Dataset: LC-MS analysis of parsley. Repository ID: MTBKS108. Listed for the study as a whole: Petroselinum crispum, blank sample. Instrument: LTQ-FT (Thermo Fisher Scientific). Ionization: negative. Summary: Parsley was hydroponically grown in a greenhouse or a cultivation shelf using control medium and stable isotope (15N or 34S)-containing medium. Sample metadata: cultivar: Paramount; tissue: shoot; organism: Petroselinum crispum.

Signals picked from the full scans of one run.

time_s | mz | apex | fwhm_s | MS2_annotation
2356 | 769.1981 | 1.6e5 | 12 |
2356 | 659.2924 | 1.2e5 | 12 |
2365 | 305.1068 | 1.0e5 | 19 |
2367 | 917.2029 | 3.2e5 | 11 |
2369 | 695.1454 | 1.4e6 | 13 |
2369 | 651.1567 | 4.7e5 | 13 |
2369 | 221.0492 | 1.8e5 | 17 |
2369 | 1391.3031 | 1.0e5 | 11 |
2371 | 1081.3410 | 3.5e5 | 10 |
2375 | 607.2436 | 2.1e5 | 14 |
2375 | 385.1873 | 1.0e5 | 14 |
2377 | 431.1922 | 1.3e6 | 14 |
2377 | 893.4022 | 3.0e5 | 12 |
2377 | 427.1825 | 2.9e5 | 16 |
2377 | 629.2455 | 1.9e5 | 12 |
2379 | 381.1770 | 3.2e5 | 16 |
2379 | 889.3926 | 1.4e5 | 12 |
2381 | 507.2082 | 1.1e6 | 19 |
2381 | 461.2032 | 2.4e5 | 16 |
2388 | 725.1561 | 6.2e5 | 13 |
2388 | 531.1360 | 2.3e5 | 20 |
2388 | 681.1674 | 1.6e5 | 18 |
2394 | 523.2037 | 2.0e5 | 32 |
2394 | 477.1983 | 1.0e5 | 32 |
2397 | 427.2189 | 1.4e5 | 16 |
2399 | 695.2192 | 2.4e5 | 13 |
2401 | 517.1390 | 1.1e5 | 15 |
2401 | 635.3137 | 1.0e5 | 13 |
2403 | 505.1928 | 4.6e5 | 18 |
2408 | 503.1774 | 3.5e5 | 15 |
2410 | 725.1564 | 5.0e5 | 15 |
2410 | 433.2083 | 2.7e5 | 13 |
2416 | 509.2238 | 1.1e6 | 15 |
2416 | 553.1933 | 1.4e5 | 15 |
2418 | 463.2186 | 5.6e5 | 15 |
2418 | 381.1770 | 1.2e5 | 9 |
2422 | 381.1770 | 2.0e5 | 8 |
2422 | 427.1825 | 1.5e5 | 13 |
2431 | 497.2243 | 1.3e5 | 15 |
2433 | 503.1411 | 2.3e5 | 22 |
2433 | 365.1820 | 2.0e5 | 13 |
2435 | 569.2091 | 1.3e5 | 15 |
2440 | 583.2032 | 5.4e5 | 15 |
2440 | 549.1829 | 2.8e5 | 13 |
2446 | 463.2188 | 3.6e5 | 15 |
2446 | 361.1507 | 2.1e5 | 6 |
2446 | 441.2313 | 1.4e5 | 13 |
2448 | 433.2083 | 2.8e5 | 17 |
2450 | 781.1456 | 1.4e6 | 15 |
2450 | 825.3761 | 1.6e5 | 13 |
2450 | 693.1674 | 1.4e5 | 15 |
2450 | 749.3606 | 1.4e5 | 11 |
2455 | 361.1506 | 6.8e5 | 14 |
2455 | 775.3029 | 2.7e5 | 11 |
2455 | 723.3082 | 1.8e5 | 11 |
2457 | 413.1458 | 1.0e5 | 16 |
2459 | 811.1928 | 5.5e5 | 14 |
2459 | 369.1559 | 1.6e5 | 16 |
2468 | 509.2240 | 6.1e5 | 15 |
2470 | 811.1563 | 6.7e5 | 15 |
2481 | 411.0937 | 2.7e5 | 18 |
2481 | 367.1037 | 2.6e5 | 18 |
2481 | 547.2403 | 1.4e5 | 18 |
2481 | 823.1937 | 1.3e5 | 16 |
2483 | 441.2313 | 1.9e5 | 12 |
2489 | 589.1775 | 4.6e5 | 18 |
2489 | 827.2614 | 2.2e5 | 12 |
2491 | 461.1667 | 5.8e5 | 14 |
2491 | 415.1611 | 4.9e5 | 14 |
2495 | 463.2191 | 1.0e5 | 17 |
2499 | 507.2083 | 2.0e6 | 16 |
2499 | 461.2029 | 7.8e5 | 14 |
2499 | 969.4184 | 2.1e5 | 12 |
2499 | 973.3553 | 1.6e5 | 12 |
2501 | 901.3921 | 2.3e5 | 10 |
2501 | 769.3503 | 1.5e5 | 12 |
2501 | 799.3040 | 1.0e5 | 14 |
2505 | 439.1823 | 5.1e5 | 14 |
2509 | 785.3452 | 1.2e5 | 14 |
2509 | 473.1669 | 1.1e5 | 12 |
2511 | 523.2191 | 1.5e5 | 12 |
2511 | 683.2560 | 1.1e5 | 14 |
2513 | 391.1612 | 4.7e5 | 14 |
2513 | 345.1558 | 2.3e5 | 16 |
2515 | 371.0987 | 3.0e5 | 16 |
2515 | 717.2612 | 1.3e5 | 14 |
2515 | 679.1520 | 1.2e5 | 14 |
2515 | 511.2402 | 1.1e5 | 16 |
2522 | 609.1461 | 5.7e5 | 12 |
2528 | 517.1560 | 1.0e6 | 20 |
2530 | 509.2241 | 6.2e5 | 14 |
2530 | 463.2187 | 4.1e5 | 13 |
2536 | 377.1821 | 1.4e5 | 12 |
2536 | 545.2247 | 1.0e5 | 14 |
2540 | 505.1934 | 2.8e5 | 13 |
2540 | 523.2040 | 1.8e5 | 13 |
2540 | 459.1878 | 1.6e5 | 13 |
2542 | 326.0966 | 4.1e5 | 6 |
2542 | 749.2306 | 3.1e5 | 10 |
2542 | 849.3047 | 1.4e5 | 11 |
2542 | 659.2203 | 1.2e5 | 15 |
2544 | 597.1828 | 1.3e6 | 13 |
2544 | 785.2870 | 1.3e6 | 11 |
2544 | 779.3351 | 1.6e5 | 11 |
2546 | 923.2831 | 1.1e6 | 13 |
2546 | 789.3198 | 2.6e5 | 17 |
2546 | 827.2626 | 1.2e5 | 18 |
2551 | 743.2766 | 2.3e6 | 16 |
2551 | 741.2623 | 1.6e5 | 27 |
2551 | 845.3471 | 1.1e5 | 14 |
2551 | 651.1772 | 1.1e5 | 23 |
2553 | 651.1927 | 1.5e7 | 18 |
2553 | 325.0930 | 9.2e6 | 21 |
2553 | 915.2794 | 2.7e5 | 16 |
2553 | 977.2956 | 1.5e5 | 16 |
2553 | 589.1786 | 1.0e5 | 16 |
2556 | 769.2208 | 1.6e5 | 16 |
2558 | 797.2888 | 2.4e5 | 14 |
2558 | 799.3046 | 2.2e5 | 16 |
2560 | 787.3037 | 5.2e5 | 31 |
2560 | 933.2318 | 2.6e5 | 11 |
2560 | 781.2701 | 2.1e5 | 11 |
2560 | 607.1318 | 1.4e5 | 16 |
2563 | 791.3354 | 1.8e5 | 11 |
2565 | 829.3493 | 1.1e6 | 10 |
2565 | 737.1944 | 2.7e5 | 28 |
2569 | 549.2555 | 9.6e5 | 12 |
2569 | 503.2505 | 2.5e5 | 12 |
2571 | 593.2093 | 2.8e5 | 16 |
2571 | 915.3507 | 2.7e5 | 12 |
2573 | 371.1353 | 1.3e5 | 12 |
2575 | 545.1519 | 2.3e5 | 18 |
2575 | 695.2199 | 1.1e5 | 14 |
2577 | 411.0935 | 7.0e5 | 22 |
2577 | 367.1037 | 4.6e5 | 22 |
2577 | 823.1941 | 4.1e5 | 16 |
2581 | 873.3033 | 5.0e5 | 23 |
2581 | 877.3352 | 3.0e5 | 14 |
2583 | 511.2400 | 5.1e5 | 16 |
2583 | 465.2347 | 2.4e5 | 12 | C21H37O11-
2585 | 959.3399 | 2.3e5 | 12 |
2585 | 681.1312 | 1.3e5 | 16 |
2585 | 1013.4810 | 1.1e5 | 12 |
2587 | 547.2395 | 1.2e6 | 14 |
2587 | 507.2084 | 9.8e5 | 32 |
2587 | 461.2031 | 5.2e5 | 28 |
2587 | 1009.4491 | 2.7e5 | 12 |
2587 | 725.1939 | 1.6e5 | 21 | C32H37O19-
2593 | 579.1362 | 1.2e5 | 12 |
2595 | 697.3652 | 2.2e5 | 14 |
2597 | 587.1987 | 2.2e5 | 16 |
2599 | 609.1466 | 1.6e5 | 14 |
2603 | 589.1771 | 9.0e5 | 15 |
2603 | 549.2557 | 4.8e5 | 15 |
2603 | 761.2512 | 3.5e5 | 15 |
2603 | 591.1933 | 2.5e5 | 22 |
2603 | 1109.3718 | 1.7e5 | 12 |
2603 | 503.2505 | 1.3e5 | 15 |
2605 | 565.1925 | 1.6e6 | 15 |
2605 | 385.1145 | 2.5e5 | 17 |
2605 | 1085.3875 | 1.2e5 | 12 |
2605 | 905.3098 | 1.0e5 | 13 |
2607 | 859.4191 | 1.3e5 | 52 |
2609 | 641.3032 | 2.2e5 | 16 |
2613 | 501.2378 | 2.1e5 | 12 |
2615 | 567.2089 | 1.6e5 | 15 |
2615 | 643.2249 | 1.3e5 | 15 |
2619 | 469.1350 | 1.8e6 | 18 |
2619 | 939.2772 | 3.2e5 | 14 |
2619 | 857.4032 | 1.3e5 | 37 |
2622 | 577.2904 | 1.5e5 | 11 |
2626 | 609.1466 | 1.3e5 | 16 |
2631 | 695.3494 | 2.5e5 | 18 |
2631 | 741.1880 | 1.9e5 | 13 |
2631 | 695.1830 | 1.7e5 | 13 |
2639 | 473.1670 | 1.1e5 | 13 |
2642 | 573.1831 | 1.1e5 | 13 |
2644 | 547.2396 | 9.0e5 | 13 |
2644 | 613.2144 | 1.1e5 | 13 |
2648 | 697.3653 | 1.9e5 | 20 |
2648 | 857.3458 | 1.3e5 | 13 |
2650 | 497.1666 | 4.7e5 | 16 |
2653 | 565.1932 | 2.4e5 | 15 |
2655 | 311.1140 | 1.1e5 | 19 |
2659 | 465.2710 | 2.1e5 | 13 |
2661 | 545.2642 | 1.5e5 | 13 |
2663 | 579.1360 | 2.2e5 | 15 |
2666 | 621.3163 | 1.4e5 | 13 |
2670 | 431.1561 | 3.3e5 | 16 |
2670 | 347.1173 | 2.4e5 | 21 |
2670 | 375.1665 | 1.3e5 | 16 |
2682 | 695.1468 | 1.1e5 | 16 |
2682 | 1019.4556 | 1.0e5 | 21 |
2684 | 373.1872 | 1.2e5 | 19 |
2686 | 675.1770 | 1.1e6 | 15 |
2691 | 785.1926 | 7.8e5 | 12 | C37H37O19-
2691 | 815.2042 | 2.4e5 | 12 |
2693 | 509.2246 | 1.6e5 | 16 |
2693 | 603.1573 | 1.3e5 | 16 |
2693 | 679.1473 | 1.2e5 | 14 |
2697 | 921.4347 | 2.2e5 | 12 |
2699 | 549.2550 | 2.4e6 | 12 |
2699 | 503.2498 | 1.0e6 | 14 |
2699 | 463.1827 | 2.2e5 | 14 |
2699 | 967.4394 | 1.3e5 | 10 |
2699 | 687.2141 | 1.3e5 | 14 |
2700 | 615.1935 | 1.8e5 | 20 |
2700 | 919.4190 | 1.5e5 | 12 |
2702 | 812.1974 | 1.2e5 | 34 |
2704 | 503.1777 | 1.7e5 | 14 |
2704 | 457.1720 | 1.2e5 | 14 |
2704 | 589.2902 | 1.0e5 | 12 |
2709 | 629.1727 | 1.1e5 | 16 |
2710 | 431.0988 | 2.1e5 | 14 |
2710 | 487.1826 | 1.8e5 | 16 |
2712 | 781.2280 | 2.9e5 | 14 |
2712 | 845.2147 | 2.0e5 | 18 |
2712 | 1017.4399 | 1.0e5 | 12 |
2714 | 815.2038 | 5.1e5 | 20 |
2714 | 395.1926 | 3.7e5 | 14 |
2714 | 441.1981 | 2.5e5 | 14 |
2716 | 565.1567 | 2.5e5 | 16 |
2716 | 1019.4559 | 1.0e5 | 18 |
2718 | 375.1664 | 1.2e5 | 12 |
2720 | 693.1301 | 7.6e5 | 13 |
2720 | 547.1674 | 2.7e5 | 13 |
2720 | 501.1620 | 1.5e5 | 13 |
2720 | 649.1414 | 1.2e5 | 13 |
2722 | 811.1939 | 3.8e5 | 32 |
2722 | 567.3393 | 1.2e5 | 11 |
2725 | 761.3245 | 1.2e5 | 11 |
2725 | 933.3247 | 1.0e5 | 11 |
2727 | 387.1664 | 9.4e5 | 15 |
2727 | 431.1566 | 1.5e5 | 13 |
2729 | 863.3186 | 1.1e6 | 13 |
2729 | 433.1723 | 1.5e5 | 15 |
2731 | 1275.4236 | 1.0e5 | 11 |
2733 | 843.2557 | 3.8e6 | 13 |
2733 | 695.1479 | 1.6e5 | 17 |
2733 | 1255.3621 | 1.2e5 | 13 |
2735 | 823.1934 | 3.8e6 | 17 |
2735 | 901.2971 | 3.2e6 | 13 |
2735 | 411.0936 | 2.1e6 | 19 |
2735 | 367.1037 | 1.8e6 | 22 |
2735 | 1313.4030 | 1.8e5 | 11 |
2735 | 1107.2497 | 1.2e5 | 13 |
2737 | 665.1373 | 2.2e5 | 13 |
2737 | 1077.2396 | 1.5e5 | 13 |
2737 | 1165.2934 | 1.2e5 | 13 |
2740 | 469.1352 | 1.2e7 | 18 |
2740 | 881.2350 | 1.1e7 | 16 |
2740 | 1293.3419 | 2.3e5 | 16 |
2740 | 1351.3837 | 2.0e5 | 13 |
2740 | 1135.2820 | 1.4e5 | 11 |
2742 | 939.2769 | 9.8e6 | 13 |
2742 | 887.3206 | 1.1e5 | 13 |
2746 | 1033.2810 | 2.9e6 | 9 |
2746 | 975.2400 | 2.1e6 | 11 |
2746 | 1080.2874 | 1.2e5 | 11 |
2748 | 1051.2664 | 1.3e5 | 26 |
2748 | 1333.3417 | 1.3e5 | 26 |
2748 | 1362.3627 | 1.0e5 | 9 |
2759 | 995.3038 | 1.2e6 | 17 |
2759 | 387.1664 | 2.8e5 | 17 |
2759 | 863.3197 | 1.2e5 | 14 |
2762 | 1127.2850 | 2.0e6 | 28 |
2762 | 1173.2941 | 2.3e5 | 26 |
2765 | 1127.7888 | 7.5e5 | 28 |
2765 | 845.2148 | 7.3e5 | 28 |
2765 | 1409.3634 | 4.0e5 | 24 |
2767 | 509.2247 | 1.9e5 | 17 |
2770 | 563.1401 | 6.7e6 | 32 |
2770 | 1029.3468 | 1.7e5 | 14 |
2770 | 465.1984 | 1.6e5 | 17 |
2772 | 609.1456 | 1.9e6 | 34 |
2778 | 991.2726 | 1.1e6 | 15 |
2783 | 383.1351 | 5.7e5 | 17 |
2783 | 855.2574 | 5.4e5 | 13 |
2789 | 1021.2828 | 7.4e5 | 13 |
2789 | 1157.3011 | 2.6e5 | 19 |
2793 | 639.1559 | 1.2e6 | 17 |
2793 | 1233.3124 | 7.8e5 | 13 |
2793 | 1187.3110 | 3.4e5 | 13 |
2793 | 1041.2528 | 1.2e5 | 13 |
2793 | 447.0939 | 1.1e5 | 17 |
2798 | 543.1725 | 1.8e5 | 15 |
2798 | 1063.2954 | 1.6e5 | 14 |
2800 | 593.2090 | 2.0e5 | 14 |
2803 | 469.1355 | 3.8e5 | 18 |
2807 | 665.1350 | 1.1e6 | 12 |
2807 | 621.1459 | 5.6e5 | 12 |
2807 | 843.4234 | 2.4e5 | 15 |
2807 | 811.1941 | 1.6e5 | 14 |
2809 | 695.1465 | 1.8e5 | 12 |
2811 | 1259.2948 | 2.4e5 | 12 |
2813 | 489.1983 | 1.7e5 | 15 |
2813 | 963.2783 | 1.1e5 | 16 |
2818 | 1187.3092 | 1.3e6 | 16 |
2818 | 1233.3112 | 7.5e5 | 16 |
2821 | 593.1506 | 4.8e6 | 20 | C27H29O15-
2821 | 639.1562 | 7.5e5 | 20 |
2823 | 1009.3203 | 1.7e5 | 16 |
2829 | 667.1517 | 1.0e5 | 47 |
2831 | 479.2137 | 3.9e5 | 13 |
2831 | 595.1668 | 2.1e5 | 11 |
2831 | 613.2141 | 1.4e5 | 15 |
2835 | 465.1982 | 3.6e5 | 13 |
2835 | 419.1927 | 2.5e5 | 13 |
2835 | 911.4138 | 1.4e5 | 9 |
2837 | 491.2137 | 4.6e5 | 15 |
2838 | 1243.3015 | 1.6e5 | 16 |
2841 | 1069.3424 | 1.6e5 | 10 |
2845 | 649.1402 | 4.9e6 | 15 |
2845 | 605.1506 | 2.7e6 | 19 |
2845 | 1299.2898 | 8.6e5 | 13 |
2847 | 545.1309 | 1.9e5 | 19 |
2847 | 1067.3272 | 1.1e5 | 13 |
2854 | 573.1832 | 1.6e5 | 17 |
2858 | 577.2874 | 1.3e5 | 14 |
2864 | 929.4245 | 1.1e5 | 27 |
2868 | 431.0982 | 1.4e6 | 14 |
2868 | 863.2043 | 1.7e5 | 12 |
2870 | 847.2669 | 2.9e5 | 13 |
2870 | 371.1715 | 2.5e5 | 12 |
2870 | 831.3294 | 1.7e5 | 15 |
2870 | 735.2140 | 1.4e5 | 13 |
2872 | 591.3059 | 1.1e5 | 13 |
2874 | 681.2712 | 1.3e5 | 13 |
2874 | 491.2140 | 1.0e5 | 13 |
2876 | 1081.2475 | 1.4e5 | 21 |
2878 | 467.2140 | 3.0e5 | 13 |
2878 | 1065.3115 | 2.7e5 | 15 |
2881 | 651.1561 | 1.3e6 | 11 |
2881 | 607.1666 | 5.0e5 | 9 |
2883 | 605.1506 | 7.0e6 | 48 |
2883 | 1117.3631 | 1.8e5 | 11 |
2883 | 976.2231 | 1.1e5 | 46 |
2885 | 975.7211 | 2.8e5 | 46 |
2888 | 650.1437 | 1.7e6 | 11 |
2896 | 1299.2823 | 1.1e7 | 20 |
2896 | 1299.7921 | 9.9e5 | 42 |
2905 | 1121.3011 | 1.1e5 | 22 |
2916 | 974.2152 | 1.3e6 | 46 |
2918 | 649.1401 | 7.6e6 | 49 |
2920 | 529.1936 | 1.7e5 | 13 |
2920 | 1179.3437 | 1.2e5 | 13 |
2923 | 1314.2949 | 3.1e5 | 12 |
2923 | 1065.3111 | 3.0e5 | 26 |
2925 | 1329.2965 | 2.3e6 | 11 |
2925 | 989.2225 | 4.8e5 | 9 |
2927 | 1329.8023 | 3.6e5 | 9 |
2927 | 1004.2273 | 2.5e5 | 24 |
2929 | 1344.3063 | 2.0e5 | 17 |
2932 | 1359.3040 | 3.0e6 | 49 |
2934 | 1095.3209 | 5.8e5 | 15 |
2934 | 1359.8111 | 1.6e5 | 32 |
2934 | 371.1716 | 1.5e5 | 17 |
2934 | 831.3292 | 1.5e5 | 15 |
2936 | 635.1611 | 2.7e6 | 53 |
2938 | 625.3082 | 2.4e5 | 20 |
2938 | 1005.2305 | 1.3e5 | 22 |
2949 | 1361.3139 | 8.5e5 | 46 |
2949 | 1019.2321 | 2.1e5 | 32 |
2949 | 1359.2380 | 1.2e5 | 36 |
2951 | 679.1504 | 6.7e6 | 50 |
2955 | 1020.2353 | 1.2e5 | 32 |
2960 | 681.1665 | 3.5e5 | 12 |
2960 | 637.1774 | 1.2e5 | 14 |
2961 | 1107.2831 | 1.2e6 | 16 |
2963 | 681.2702 | 1.0e6 | 14 |
2963 | 383.1350 | 7.2e5 | 16 |
2963 | 855.2568 | 5.4e5 | 12 |
2963 | 1109.4035 | 2.2e5 | 12 |
2963 | 1361.4241 | 1.8e5 | 14 |
2965 | 1077.2748 | 1.9e5 | 16 |
2969 | 491.2139 | 1.6e5 | 16 |
2977 | 649.1406 | 1.2e6 | 61 |
2979 | 1415.3022 | 2.9e5 | 16 |
2983 | 605.1515 | 6.9e5 | 63 |
2983 | 1163.2768 | 1.2e5 | 15 |
2985 | 1385.2927 | 1.7e5 | 23 |
2985 | 1060.2178 | 1.7e5 | 15 |
2985 | 1428.2936 | 1.0e5 | 13 |
2987 | 735.1402 | 9.9e6 | 21 |
2987 | 647.1610 | 2.6e6 | 19 |
2987 | 1471.2916 | 3.5e5 | 13 |
2987 | 1103.2174 | 3.2e5 | 13 |
2987 | 587.1415 | 2.1e5 | 19 |
2990 | 565.2146 | 2.1e5 | 15 |
2994 | 511.1465 | 1.5e5 | 19 |
2998 | 663.1933 | 3.2e5 | 13 |
2998 | 635.2564 | 1.2e5 | 15 |
3001 | 821.2147 | 2.3e5 | 13 |
3007 | 1097.3731 | 1.8e5 | 18 |
3009 | 493.2292 | 7.3e5 | 16 |
3009 | 447.2239 | 4.8e5 | 16 |
3009 | 1183.3740 | 1.0e5 | 15 |
3011 | 467.2139 | 2.5e5 | 15 |
3014 | 711.3080 | 4.1e5 | 20 |
3016 | 691.1516 | 2.9e5 | 18 |
